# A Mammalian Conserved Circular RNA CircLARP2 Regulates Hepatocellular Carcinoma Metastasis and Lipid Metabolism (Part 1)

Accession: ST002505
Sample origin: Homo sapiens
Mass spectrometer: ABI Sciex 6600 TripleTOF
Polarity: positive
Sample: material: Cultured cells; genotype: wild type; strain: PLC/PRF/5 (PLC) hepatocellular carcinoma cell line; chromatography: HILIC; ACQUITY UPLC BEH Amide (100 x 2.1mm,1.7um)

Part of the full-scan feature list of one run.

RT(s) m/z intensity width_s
46 102.054 3.3e4 6
50 134.080 1.2e5 6
50 116.070 8.6e4 7
50 74.060 2.6e4 9
50 316.319 3.4e4 19
55 79.020 9.8e4 7
59 243.087 2.7e4 9
61 123.054 1.7e6 7
61 80.049 5.6e4 7
64 356.351 6.2e4 6
65 358.367 1.8e5 5
66 120.064 4.6e4 11
66 239.148 1.3e5 12
68 330.336 7.4e5 5
69 111.055 6.1e4 25
69 316.319 4.3e4 6
71 302.305 1.0e6 6
71 355.062 3.2e4 40
72 130.086 9.5e4 14
73 283.175 1.7e5 15
74 130.084 9.5e4 8
74 300.200 5.3e4 15
74 288.287 2.3e4 7
75 346.330 2.9e4 7
76 274.274 3.1e6 7
76 70.065 3.4e4 13
79 318.299 1.6e5 8
82 327.200 9.9e4 15
82 362.324 2.5e4 9
83 246.243 4.5e5 7
83 344.226 9.8e4 15
88 150.054 5.1e4 17
88 168.065 2.8e4 13
90 388.253 8.8e4 12
90 371.226 3.5e4 18
94 218.211 1.3e5 17
97 262.237 6.7e4 17
98 298.096 7.5e5 15
98 136.061 7.3e4 15
98 432.279 4.8e4 17
99 290.269 1.2e5 11
102 144.065 3.1e4 15
107 476.305 3.3e4 11
110 170.081 1.7e5 28
110 152.070 8.2e4 28
111 134.060 2.7e4 29
112 282.279 4.1e4 6
113 202.180 4.6e4 9
115 226.180 2.7e4 12
122 759.573 3.3e4 13
124 758.569 7.5e4 13
125 746.582 2.3e4 6
127 732.554 1.6e5 11
128 167.092 3.5e4 11
130 234.186 5.9e4 6
133 367.132 6.8e4 11
133 286.311 9.5e4 4
137 258.278 2.0e5 4
138 790.572 4.6e4 4
138 818.603 2.8e4 5
139 792.588 5.9e4 5
139 766.571 3.4e4 5
139 832.582 3.0e4 4
140 794.601 3.2e4 6
140 806.567 6.0e4 4
140 808.580 5.5e4 6
140 768.587 3.6e4 6
140 770.602 3.0e4 6
140 810.596 2.7e4 6
141 230.248 3.4e5 3
142 782.565 5.9e4 7
142 786.600 7.0e5 5
142 784.584 1.0e5 5
142 744.586 6.9e4 5
142 716.556 3.2e4 5
144 774.597 2.5e4 6
144 760.584 1.5e6 5
144 758.569 3.9e5 5
144 746.584 1.2e5 5
145 718.568 7.5e4 5
145 184.072 4.5e4 8
146 732.554 7.1e5 5
146 130.158 1.3e5 5
146 730.534 3.8e4 5
146 754.532 2.5e4 7
147 704.521 5.5e4 5
148 706.536 1.1e5 5
149 678.507 3.7e4 4
157 136.060 1.7e5 8
157 318.299 2.3e4 4
157 650.438 4.8e4 4
166 426.356 9.0e4 3
167 268.104 1.8e6 9
167 114.065 8.2e5 9
168 227.124 4.4e4 8
169 400.341 2.0e5 3
170 398.323 4.2e4 4
171 210.133 9.4e4 13
173 372.310 1.4e5 3
173 729.588 4.7e4 4
173 508.371 2.7e4 7
173 434.337 2.5e4 5
175 703.574 1.9e6 5
175 701.558 2.3e5 4
175 706.583 2.9e4 8
176 689.556 1.3e5 4
176 184.072 1.0e5 5
177 675.541 3.1e5 4
177 309.125 3.2e4 6
177 344.279 3.1e4 5
178 506.354 3.9e4 5
179 466.328 4.8e4 5
180 480.343 1.5e5 3
181 102.127 2.3e4 4
183 568.338 1.4e5 3
183 570.350 5.8e4 3
183 164.056 5.0e4 16
183 550.384 3.5e4 4
184 544.336 8.8e4 3
184 546.352 3.5e4 5
185 522.355 1.8e6 4
186 510.349 2.6e4 4
187 520.337 9.0e4 4
187 438.295 5.6e4 4
187 309.125 8.2e4 3
188 496.338 1.5e6 4
188 510.388 2.6e4 5
189 508.373 7.0e4 3
189 494.323 4.7e5 4
189 217.106 2.6e4 7
190 526.290 3.2e4 3
191 482.354 1.6e5 3
192 468.307 1.3e5 3
193 74.095 1.5e5 4
193 480.306 3.6e4 4
194 238.106 3.2e4 6
194 233.095 4.3e4 6
195 222.115 3.6e4 10
195 651.532 2.6e4 4
196 627.532 3.5e5 4
196 625.517 2.1e5 4
198 599.501 6.3e4 4
198 601.517 5.7e4 5
199 603.534 1.9e5 4
200 575.502 5.3e4 4
201 577.517 2.8e4 4
203 277.118 3.5e4 4
208 247.107 3.6e5 3
208 201.101 1.2e5 3
208 188.070 9.3e4 3
208 229.096 8.9e4 3
208 205.096 6.4e4 3
208 159.091 4.7e4 3
208 130.064 3.0e4 3
210 104.106 2.7e6 3
215 137.045 1.1e5 5
220 219.079 4.3e4 5
222 275.142 4.8e4 5
223 332.162 2.3e5 4
224 210.078 6.0e5 4
224 254.102 2.8e5 4
224 208.097 1.7e5 4
224 205.063 8.4e4 4
224 243.133 3.1e4 4
224 236.091 2.9e4 4
224 119.049 2.4e4 4
225 224.092 2.6e5 4
225 136.075 2.6e5 4
225 178.085 2.5e5 4
225 182.080 2.0e5 4
225 206.080 6.0e4 4
225 165.054 5.2e4 4
226 215.047 2.5e4 3
227 275.159 2.7e4 4
232 191.048 3.7e5 5
232 88.021 4.2e4 5
232 174.020 2.4e4 6
233 137.070 6.1e4 12
233 273.048 2.5e4 5
233 257.074 2.4e4 5
234 246.169 1.7e6 7
234 266.138 2.8e4 5
234 187.095 2.3e4 7
238 256.104 6.3e4 4
238 235.074 5.3e4 4
240 260.075 2.4e4 4
241 222.079 4.4e4 4
241 244.061 2.8e4 4
242 238.095 3.8e4 6
242 583.323 2.9e4 3
242 341.304 2.9e4 3
243 276.049 7.4e4 5
248 232.154 1.0e6 4
248 120.080 7.9e5 5
248 166.086 4.0e5 5
248 648.067 1.3e5 4
248 103.054 7.0e4 5
248 211.036 5.7e4 6
248 473.143 3.3e4 4
249 188.070 3.1e5 5
249 270.109 1.6e5 6
249 205.096 9.3e4 5
249 687.076 7.2e4 3
249 445.031 6.7e4 5
249 138.054 4.7e4 5
249 484.041 3.7e4 4
249 146.059 2.7e4 5
249 168.066 2.3e4 6
249 243.051 2.3e4 4
250 260.052 2.5e5 7
250 281.008 1.9e5 6
250 543.007 9.0e4 3
250 204.086 7.7e4 5
250 186.076 4.3e4 5
250 582.015 3.7e4 3
250 241.998 7.3e5 7
250 437.950 7.4e4 4
250 339.973 3.8e4 5
251 104.106 1.8e5 6
251 614.082 5.0e4 3
252 509.023 1.0e5 5
252 411.046 6.0e4 4
252 580.096 7.9e4 4
253 377.062 2.4e5 4
253 546.112 1.6e5 3
253 132.101 1.5e5 5
253 86.095 1.2e5 5
253 644.088 2.6e4 4
254 208.013 1.0e6 6
254 475.039 2.9e5 4
254 840.043 6.0e4 4
254 742.066 4.0e4 4
255 768.969 1.2e5 4
255 670.993 1.0e5 4
255 573.014 4.0e4 5
255 403.967 4.4e5 6
255 305.990 3.6e5 6
255 501.942 7.0e4 6
256 697.898 2.7e5 5
256 599.919 2.2e5 5
256 701.893 2.7e4 7
257 795.871 2.4e4 7
258 234.916 2.5e6 6
258 238.911 2.8e4 6
259 332.894 1.5e6 6
259 626.824 9.3e5 5
259 136.939 9.3e5 7
259 528.846 8.6e5 5
259 430.869 2.4e5 5
259 724.799 8.5e4 5
259 630.819 8.3e4 5
259 822.775 6.6e4 4
259 532.842 5.6e4 5
259 336.889 4.3e4 6
259 920.754 4.1e4 4
259 1018.728 2.3e4 4
261 176.874 3.2e4 9
262 475.039 1.0e5 3
262 377.061 1.0e5 5
262 477.035 2.8e4 3
263 546.112 1.3e5 3
264 156.041 1.6e6 5
265 273.121 1.2e6 5
265 118.085 6.2e5 6
265 86.096 5.4e5 6
265 132.101 4.2e5 7
265 306.213 1.2e5 6
266 257.146 7.3e4 5
266 133.104 2.5e4 9
266 69.070 2.3e4 7
267 189.134 3.5e4 8
268 278.064 6.5e4 5
269 296.028 2.7e4 9
270 218.138 4.6e6 5
270 256.096 1.0e5 5
270 435.266 6.8e4 4
270 204.086 6.0e4 6
270 197.019 4.5e4 5
270 473.222 3.3e4 4
271 220.117 2.5e5 6
271 159.065 1.1e5 5
271 186.075 3.6e4 8
271 138.054 3.5e4 8
272 242.100 5.4e4 7
273 258.073 1.6e5 9
274 260.053 2.3e5 12
274 244.078 4.8e4 11
276 150.057 2.6e5 7
276 133.031 1.9e5 7
276 104.052 6.3e4 8
278 137.070 4.6e5 9
278 120.101 4.5e4 12
282 162.075 3.5e5 6
282 116.070 9.3e4 6
282 84.043 6.1e4 6
283 130.049 1.3e5 6
283 145.049 3.9e4 6
283 222.013 4.2e4 6
285 237.988 3.9e5 4
285 437.011 7.2e4 3
285 636.033 3.6e4 3
286 225.969 4.8e4 5
286 534.986 3.1e4 4
286 433.940 7.9e4 4
286 335.963 7.9e4 4
286 176.875 5.9e4 6
286 727.870 4.0e4 4
286 629.890 3.4e4 4
287 176.873 4.4e4 6
288 726.797 3.8e4 9
289 822.776 4.7e4 7
289 238.912 3.0e4 10
289 920.752 2.6e4 7
290 234.916 2.3e6 9
290 332.895 1.5e6 5
290 626.824 7.9e5 8
290 430.870 2.2e5 9
290 630.819 7.1e4 9
290 532.841 4.9e4 8
290 332.893 1.3e6 10
290 136.939 8.7e5 11
290 528.847 7.3e5 9
290 724.799 6.4e4 9
290 336.888 3.1e4 10
292 687.868 4.7e4 3
292 689.852 2.4e4 5
292 781.857 2.4e4 6
292 257.992 5.0e5 7
292 193.997 5.0e5 7
292 291.974 3.0e5 7
292 683.882 2.3e5 7
292 585.903 1.9e5 7
292 295.948 1.0e5 7
292 589.878 9.6e4 7
292 453.945 9.5e4 7
292 355.968 3.9e4 6
292 491.901 3.5e4 7
292 642.958 3.2e4 6
293 389.951 3.2e5 7
293 487.925 6.5e4 7
293 447.007 5.2e4 6
293 740.937 4.9e4 5
293 349.031 4.3e4 6
293 393.925 3.3e4 6
293 511.000 2.8e4 6
293 646.933 2.6e4 6
296 182.080 5.3e4 9
296 165.053 4.0e4 8
296 136.074 3.9e4 8
296 72.080 2.4e4 9
296 242.078 3.6e5 4
296 512.873 6.6e4 3
296 610.848 5.7e4 3
296 201.932 3.1e4 5
296 340.053 2.9e4 4
296 299.911 2.5e4 7
296 569.929 2.3e4 3
297 316.919 2.4e5 4
297 183.005 1.3e5 4
297 414.894 7.0e4 3
297 373.977 5.7e4 3
297 594.874 5.5e4 3
297 437.970 2.4e4 3
298 204.122 3.5e5 4
298 218.942 3.2e5 4
298 578.903 8.3e4 3
298 496.898 7.2e4 3
298 398.920 6.1e4 3
298 358.002 4.6e4 3
298 178.023 3.9e4 4
298 660.905 2.8e4 2
298 580.899 2.5e4 3
298 300.946 2.6e5 3
298 464.950 1.4e5 4
298 562.928 1.2e5 3
298 480.925 9.3e4 3
298 382.948 5.8e4 2
298 342.028 5.0e4 4
298 644.928 4.3e4 3
298 167.030 3.8e4 4
298 302.942 3.0e4 4
298 726.931 2.9e4 2
298 604.009 2.6e4 2
299 284.972 5.7e5 4
299 202.968 2.8e5 4
299 546.954 2.0e5 3
299 366.974 8.0e4 4
299 628.954 6.7e4 3
299 226.104 5.1e4 5
299 710.958 5.1e4 3
299 120.966 4.0e4 5
299 588.035 3.2e4 3
299 874.963 3.0e4 3
299 548.951 2.6e4 3
299 308.106 2.3e4 4
300 530.981 4.0e5 4
300 448.977 2.7e5 4
300 612.982 1.5e5 4
300 694.985 1.1e5 4
300 776.987 6.9e4 5
